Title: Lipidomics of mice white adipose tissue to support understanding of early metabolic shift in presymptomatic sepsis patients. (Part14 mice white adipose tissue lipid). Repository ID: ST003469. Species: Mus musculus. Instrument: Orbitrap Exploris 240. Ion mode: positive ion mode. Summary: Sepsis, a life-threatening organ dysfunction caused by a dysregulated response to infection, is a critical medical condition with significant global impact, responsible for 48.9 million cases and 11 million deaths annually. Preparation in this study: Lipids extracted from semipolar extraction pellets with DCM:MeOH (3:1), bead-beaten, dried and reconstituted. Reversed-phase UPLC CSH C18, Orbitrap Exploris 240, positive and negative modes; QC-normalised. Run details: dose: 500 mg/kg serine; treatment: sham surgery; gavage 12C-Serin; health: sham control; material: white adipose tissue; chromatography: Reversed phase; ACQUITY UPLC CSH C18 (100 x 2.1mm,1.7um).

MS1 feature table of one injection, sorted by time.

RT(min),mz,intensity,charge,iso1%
10.14,379.014,4.6e5,-,-
10.14,760.237,1.3e5,-,-
10.21,768.555,1.9e5,1,50
10.23,1013.268,7.6e5,-,-
10.23,988.235,4.3e5,-,-
10.23,1040.299,3.1e5,-,-
10.23,1042.297,3.0e5,1,71
10.23,412.778,2.1e5,-,-
10.23,1006.167,1.8e5,1,85
10.23,648.521,1.3e5,1,44
10.23,533.280,1.3e5,-,-
10.23,241.204,1.2e5,-,-
10.24,1012.268,7.2e5,-,-
10.24,1015.268,4.9e5,-,-
10.24,586.520,1.9e5,1,38
10.24,396.332,1.4e5,-,-
10.24,866.543,1.4e5,-,-
10.24,1017.263,1.4e5,-,-
10.24,805.574,1.3e5,-,-
10.25,564.535,2.9e5,1,46
10.25,938.540,1.9e5,-,-
10.25,906.549,1.6e5,-,-
10.25,936.568,1.3e5,-,-
10.27,786.525,4.8e5,-,-
10.27,824.556,4.4e5,1,52
10.27,790.614,3.6e5,-,-
10.27,1026.281,3.2e5,1,103
10.27,1041.299,3.2e5,-,-
10.27,876.571,1.8e5,1,71
10.27,546.525,1.8e5,-,-
10.27,1008.164,1.2e5,-,-
10.28,1014.266,6.5e5,-,-
10.28,871.557,3.0e5,-,-
10.28,1016.265,2.6e5,-,-
10.28,860.524,1.5e5,-,-
10.28,704.517,1.5e5,-,-
10.28,236.168,1.3e5,-,-
10.29,989.237,1.9e5,-,-
10.29,371.241,1.8e5,-,-
10.29,702.413,1.4e5,-,-
10.30,1005.167,2.0e5,-,-
10.30,945.575,2.0e5,-,-
10.30,757.554,1.4e5,-,-
10.30,939.543,1.4e5,-,-
10.30,806.079,1.3e5,-,-
10.31,870.552,5.0e5,-,-
10.31,787.528,2.7e5,-,-
10.32,710.395,1.5e5,-,-
10.32,893.549,1.4e5,-,-
10.32,684.203,1.2e5,-,-
10.33,663.496,7.8e5,1,48
10.33,679.471,5.9e5,-,-
10.33,600.467,2.1e5,-,-
10.33,512.416,2.1e5,-,-
10.33,726.541,1.5e5,-,-
10.33,736.586,1.2e5,-,-
10.33,720.874,1.2e5,-,-
10.33,820.499,1.2e5,-,-
10.34,687.575,2.6e5,-,-
10.34,1075.232,1.4e5,-,-
10.34,788.481,1.4e5,-,-
10.34,623.544,1.3e5,-,-
10.34,609.381,1.3e5,-,-
10.35,718.538,1.3e6,-,-
10.35,337.274,6.0e5,1,23
10.35,720.543,3.1e5,-,-
10.35,649.552,2.4e5,-,-
10.35,564.359,1.3e5,-,-
10.35,728.230,1.2e5,-,-
10.35,307.950,1.2e5,-,-
10.36,1044.203,1.2e6,1,101
10.36,664.587,9.8e5,-,-
10.36,591.499,9.5e5,-,-
10.36,379.014,2.7e5,-,-
10.36,700.587,2.6e5,1,47
10.36,690.414,1.2e5,-,-
10.37,1100.267,4.8e5,1,99
10.37,652.532,1.5e5,-,-
10.39,686.572,6.5e5,-,-
10.39,675.451,4.5e5,1,43
10.39,634.540,4.2e5,-,-
10.39,1073.234,4.2e5,1,60
10.39,622.541,3.3e5,-,-
10.39,635.540,3.2e5,-,-
10.39,1072.233,2.9e5,-,-
10.39,680.564,2.3e5,-,-
10.40,719.541,5.9e5,-,-
10.40,611.535,4.2e5,-,-
10.40,743.438,2.1e5,-,-
10.40,694.580,1.3e5,-,-
10.41,573.487,1.0e6,1,37
10.41,665.591,4.7e5,1,23
10.41,592.502,4.0e5,-,-
10.41,311.258,3.9e5,-,-
10.41,652.578,3.3e5,-,-
10.41,1104.264,2.3e5,1,54
10.41,760.234,1.5e5,-,-
10.41,1275.927,1.4e5,-,-
10.45,802.285,2.5e5,1,74
10.45,672.410,1.2e5,-,-
10.51,520.333,1.5e5,-,-
10.51,816.309,1.3e5,-,-
10.52,860.236,1.8e5,-,-
10.52,537.535,1.7e5,-,-
10.52,587.367,1.6e5,-,-
10.53,877.267,6.3e5,1,68
10.53,745.622,4.6e5,-,-
10.53,820.193,3.5e5,1,57
10.53,718.575,3.0e5,-,-
10.53,760.463,1.8e5,-,-
10.53,740.553,1.8e5,-,-
10.53,781.579,1.6e5,-,-
10.54,817.193,1.1e6,1,77
10.54,855.150,7.3e5,1,61
10.54,876.266,6.5e5,-,-
10.54,350.892,3.2e5,-,-
10.54,891.281,2.1e5,1,88
10.54,1105.171,2.0e5,1,88
10.54,565.354,1.6e5,-,-
10.54,746.259,1.4e5,-,-
10.55,214.918,2.6e5,-,-
10.55,452.395,2.2e5,-,-
10.55,226.159,1.4e5,-,-
10.55,556.175,1.2e5,-,-
10.56,1014.305,2.7e5,-,-
10.56,839.173,2.4e5,1,82
10.57,684.556,6.5e5,-,-
10.57,745.261,2.4e5,-,-
10.57,744.260,2.4e5,-,-
10.57,426.343,1.3e5,-,-
10.58,998.425,6.6e5,-,-
10.58,998.398,5.9e5,-,-
10.58,299.062,4.9e5,-,-
10.58,508.581,4.9e5,-,-
10.58,268.978,2.7e5,-,-
10.58,1099.359,2.4e5,-,-
10.58,227.451,2.3e5,-,-
10.58,705.486,2.0e5,-,-
10.58,514.395,1.8e5,-,-
10.58,225.043,1.8e5,-,-
10.58,859.146,1.7e5,-,-
10.59,819.191,7.0e5,-,-
10.59,1025.299,6.0e5,-,-
10.59,1000.424,5.3e5,1,70
10.59,759.568,2.1e5,-,-
10.61,1019.217,7.9e5,1,88
10.61,203.086,7.2e5,-,-
10.61,1000.178,5.8e5,-,-
10.61,685.560,3.4e5,-,-
10.61,1012.306,3.4e5,-,-
10.61,804.490,2.7e5,-,-
10.61,771.563,2.3e5,-,-
10.61,703.215,2.2e5,-,-
10.61,285.010,2.1e5,-,-
10.61,540.446,1.8e5,-,-
10.62,751.561,1.2e6,-,-
10.62,963.253,5.7e5,1,76
10.62,683.490,3.3e5,-,-
10.62,608.557,2.3e5,-,-
10.62,249.576,1.8e5,-,-
10.62,250.075,1.8e5,-,-
10.63,355.070,5.3e5,-,-
10.63,359.029,5.2e5,-,-
10.63,1275.928,3.3e5,1,73
10.63,668.618,3.3e5,1,64
10.63,746.625,3.0e5,-,-
10.63,704.414,1.8e5,-,-
10.63,925.271,1.6e5,-,-
10.64,694.495,8.2e5,1,54
10.64,745.556,7.0e5,-,-
10.64,1370.958,5.3e5,1,116
10.64,1039.315,5.1e5,-,-
10.64,1013.304,4.4e5,-,-
10.64,848.513,2.9e5,-,-
10.64,509.585,2.7e5,-,-
10.64,670.241,2.5e5,-,-
10.64,1015.306,2.4e5,-,-
10.64,810.601,2.4e5,-,-
10.64,572.437,2.1e5,-,-
10.65,1342.927,6.1e5,1,101
10.65,1402.001,5.8e5,-,-
10.65,752.565,5.4e5,-,-
10.65,790.535,4.7e5,1,53
10.65,778.589,3.0e5,-,-
10.65,809.587,2.7e5,-,-
10.65,850.251,2.3e5,-,-
10.65,616.463,2.2e5,-,-
10.66,721.507,5.1e5,-,-
10.66,1385.973,2.0e5,-,-
10.66,202.072,1.9e5,-,-
10.66,356.070,1.7e5,-,-
10.66,1347.883,1.7e5,-,-
10.67,760.463,2.6e5,-,-
10.67,746.559,2.5e5,-,-
10.67,747.407,1.9e5,-,-
10.68,766.581,5.0e5,-,-
10.68,736.474,3.4e5,-,-
10.68,704.212,2.0e5,-,-
10.68,426.342,1.2e5,-,-
10.69,1047.202,3.0e5,1,42
